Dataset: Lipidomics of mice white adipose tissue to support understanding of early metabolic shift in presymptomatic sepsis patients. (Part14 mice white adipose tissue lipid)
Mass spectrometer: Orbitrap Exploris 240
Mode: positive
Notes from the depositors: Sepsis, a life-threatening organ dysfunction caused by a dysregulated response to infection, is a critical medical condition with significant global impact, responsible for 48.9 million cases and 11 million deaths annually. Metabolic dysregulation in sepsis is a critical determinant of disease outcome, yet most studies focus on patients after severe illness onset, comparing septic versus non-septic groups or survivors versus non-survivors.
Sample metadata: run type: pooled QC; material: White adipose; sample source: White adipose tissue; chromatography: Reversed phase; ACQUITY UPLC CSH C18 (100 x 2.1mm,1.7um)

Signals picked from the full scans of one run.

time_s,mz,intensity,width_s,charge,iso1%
892,1410.305,6.3e5,3,1,67
893,1278.332,5.1e6,4,1,120
893,1335.397,2.4e6,3,-,-
893,1334.395,1.7e6,3,-,-
893,1204.345,5.5e5,3,-,-
893,1037.341,1.4e6,3,1,93
893,1036.341,1.3e6,4,-,-
894,650.645,2.4e6,4,1,50
894,672.627,1.4e6,4,1,51
894,632.634,7.4e5,4,1,42
894,723.734,5.9e5,4,1,63
895,1158.363,6.1e5,3,-,-
895,964.338,6.5e6,4,1,88
895,1159.363,7.2e5,3,1,105
895,918.301,5.8e5,3,-,-
895,919.299,5.5e5,3,1,93
896,706.635,1.8e6,5,1,54
896,800.717,6.5e5,6,1,43
897,1364.279,4.3e6,5,1,123
897,758.670,2.6e6,9,1,56
897,744.654,2.2e6,8,1,51
897,711.590,1.5e6,6,1,45
897,732.617,1.3e6,5,1,49
897,738.549,1.2e6,11,1,44
897,762.697,5.8e5,5,1,65
897,727.564,5.4e5,5,1,44
897,1203.392,7.1e5,4,1,82
897,1202.391,5.8e5,4,-,-
897,684.614,5.6e5,12,-,-
898,1146.327,3.2e6,5,1,106
898,1338.302,7.4e5,5,-,-
898,1339.304,1.1e6,7,1,113
898,710.630,7.4e5,5,1,45
899,1398.266,4.1e6,17,1,135
899,1275.430,1.2e6,4,1,96
899,1274.429,9.1e5,3,-,-
900,1448.401,9.4e5,4,-,-
900,736.644,8.9e5,5,1,48
900,1382.401,6.4e5,3,1,125
902,1041.282,1.9e6,3,1,103
902,1040.282,1.8e6,3,-,-
902,953.764,1.6e6,4,2,136
902,1139.446,1.1e6,3,1,74
902,1138.443,9.2e5,4,-,-
902,953.262,8.0e5,4,-,-
903,1297.348,1.2e6,11,1,111
904,788.676,4.3e6,5,1,48
904,1454.329,1.5e6,15,1,128
904,793.631,1.4e6,5,1,54
904,844.741,1.0e6,3,1,54
904,809.605,8.0e5,5,1,58
904,299.062,6.7e5,5,1,20
904,359.028,6.1e5,5,-,-
904,1346.391,5.5e5,4,-,-
904,812.655,3.3e6,4,1,56
904,1378.447,2.0e6,4,1,121
904,1364.435,1.9e6,4,1,120
904,1337.201,1.2e6,4,1,103
904,1336.624,9.2e5,4,1,125
904,1336.201,9.0e5,4,-,-
904,1377.447,7.7e5,4,-,-
904,355.070,7.0e5,5,-,-
904,1260.329,5.8e5,4,1,90
905,817.611,1.0e6,5,1,66
905,804.739,7.7e5,4,2,114
906,1340.303,2.5e6,15,1,70
906,920.311,6.8e5,4,1,82
906,1279.366,6.0e5,3,1,95
907,1352.346,3.2e6,3,1,125
907,1409.417,1.3e6,4,-,-
907,1408.415,9.0e5,3,-,-
908,1248.250,3.1e6,7,-,-
908,1249.250,3.9e6,6,1,102
910,1111.361,1.2e6,4,1,97
910,1110.360,1.1e6,4,-,-
910,1489.319,8.9e5,35,1,119
911,755.616,1.2e6,3,1,55
911,806.723,7.5e5,3,1,51
912,1038.357,3.5e6,3,-,-
912,750.661,2.2e6,3,1,52
912,990.274,1.2e6,4,2,180
912,771.591,6.7e5,3,1,52
912,1039.358,3.8e6,3,1,88
912,1348.447,7.3e5,3,1,128
913,1467.006,2.0e6,5,1,89
913,716.670,5.6e5,4,1,50
913,1471.960,5.4e5,5,1,84
915,841.747,4.2e6,4,2,117
915,841.246,2.4e6,4,-,-
915,1356.310,8.0e5,9,-,-
915,808.683,6.2e5,5,1,64
917,1438.457,1.9e6,3,1,122
917,1452.465,1.5e6,4,1,134
917,1412.660,8.3e5,4,-,-
917,1451.458,7.2e5,3,-,-
917,1411.253,6.2e5,4,1,115
917,1433.358,5.5e5,5,1,81
917,1410.201,5.4e5,4,1,136
918,1212.464,1.3e6,3,1,89
918,866.724,7.0e5,4,1,60
918,1488.318,6.6e5,29,-,-
918,708.650,1.4e6,3,1,44
918,1114.298,1.0e6,3,1,112
919,713.606,1.2e6,4,1,47
919,764.713,7.2e5,4,1,55
920,1426.369,1.6e6,3,1,126
920,892.740,1.1e6,4,1,63
921,1027.283,1.2e6,4,2,187
921,734.666,7.3e5,7,1,49
921,739.622,6.3e5,7,1,56
925,1129.317,6.7e6,4,1,97
925,878.256,6.5e6,4,2,170
925,1128.316,5.9e6,4,-,-
925,1367.405,5.1e6,4,1,115
925,1366.404,3.7e6,4,-,-
925,1184.379,1.1e6,3,1,103
925,790.691,8.3e5,5,1,50
927,1112.375,2.2e6,4,1,106
927,1469.022,9.3e5,5,1,91
928,816.708,1.8e6,5,1,54
928,821.663,9.5e5,5,1,52
930,1064.292,1.1e6,4,2,199
931,1286.484,8.6e5,3,1,111
932,842.723,2.2e6,6,1,58
932,847.679,1.1e6,6,1,53
932,863.653,8.2e5,5,1,52
932,898.785,6.1e5,5,1,63
933,1190.314,6.4e5,3,1,64
933,810.697,5.5e5,4,1,59
935,868.739,6.2e6,4,1,62
935,873.695,2.8e6,5,1,59
935,889.669,1.8e6,5,1,61
935,924.800,9.7e5,7,1,71
935,910.788,8.7e5,5,1,73
937,1440.422,2.1e6,3,1,133
937,899.710,5.5e6,4,1,67
937,915.684,3.8e6,4,1,64
937,950.817,2.9e6,4,1,67
937,936.802,2.4e6,4,1,68
937,922.786,1.6e6,4,1,63
938,1101.802,2.0e6,4,2,142
938,1101.302,8.9e5,4,-,-
939,1203.335,4.9e6,3,1,95
939,1202.335,4.0e6,3,-,-
939,1258.397,8.5e5,3,1,101
939,830.723,5.6e5,5,1,53
940,856.739,6.0e5,6,1,65
941,1186.394,1.1e6,3,1,115
943,736.682,7.8e5,4,1,48
943,741.637,6.7e5,4,1,55
944,1304.439,5.5e6,3,1,120
944,1360.502,7.2e5,3,1,125
945,792.707,1.4e6,5,1,58
945,797.663,6.6e5,5,1,47
945,1138.312,8.1e5,3,2,177
946,818.723,4.0e6,5,1,54
946,823.679,1.9e6,5,1,54
946,839.655,1.1e6,5,1,59
946,860.771,7.4e5,5,1,69
947,920.770,1.4e6,5,1,59
947,874.785,1.3e6,5,1,65
947,925.726,6.4e5,5,1,62
948,865.669,2.8e6,6,1,59
949,849.694,4.8e6,5,1,57
949,886.787,2.2e6,5,1,59
949,900.800,3.6e6,7,1,55
950,891.684,6.6e6,5,1,61
951,912.802,6.2e6,5,1,63
951,1277.354,3.8e6,3,1,114
951,1276.353,3.0e6,3,-,-
951,1333.417,1.0e6,3,1,95
951,1332.416,7.3e5,3,-,-
952,1260.413,6.6e5,3,1,112
953,202.078,1.7e6,6,-,-
954,728.659,1.7e6,9,1,49
954,683.601,1.6e6,8,1,44
955,756.690,6.3e6,6,1,53
955,1378.458,3.6e6,3,1,131
955,742.675,2.5e6,9,1,53
955,1434.520,7.3e5,3,1,131
956,705.583,4.5e6,9,1,45
956,920.770,1.1e6,4,1,59
956,721.552,9.5e5,9,1,45
956,946.786,7.5e5,5,1,64
957,922.785,1.5e6,8,1,61
957,832.739,8.2e5,5,1,57
957,927.741,6.0e5,5,-,-
958,862.771,8.3e5,3,2,123
959,858.755,1.6e6,5,1,60
960,863.710,7.9e5,5,1,58
960,884.770,1.4e6,5,1,63
960,889.726,6.9e5,5,1,65
962,1350.372,2.1e6,4,1,134
962,1407.436,7.6e5,3,1,106
964,922.786,1.8e6,5,1,69
964,794.723,1.2e6,4,1,51
964,927.741,8.7e5,4,1,71
964,768.708,6.8e5,6,1,50
964,943.716,6.0e5,4,1,63
964,799.678,6.0e5,4,1,44
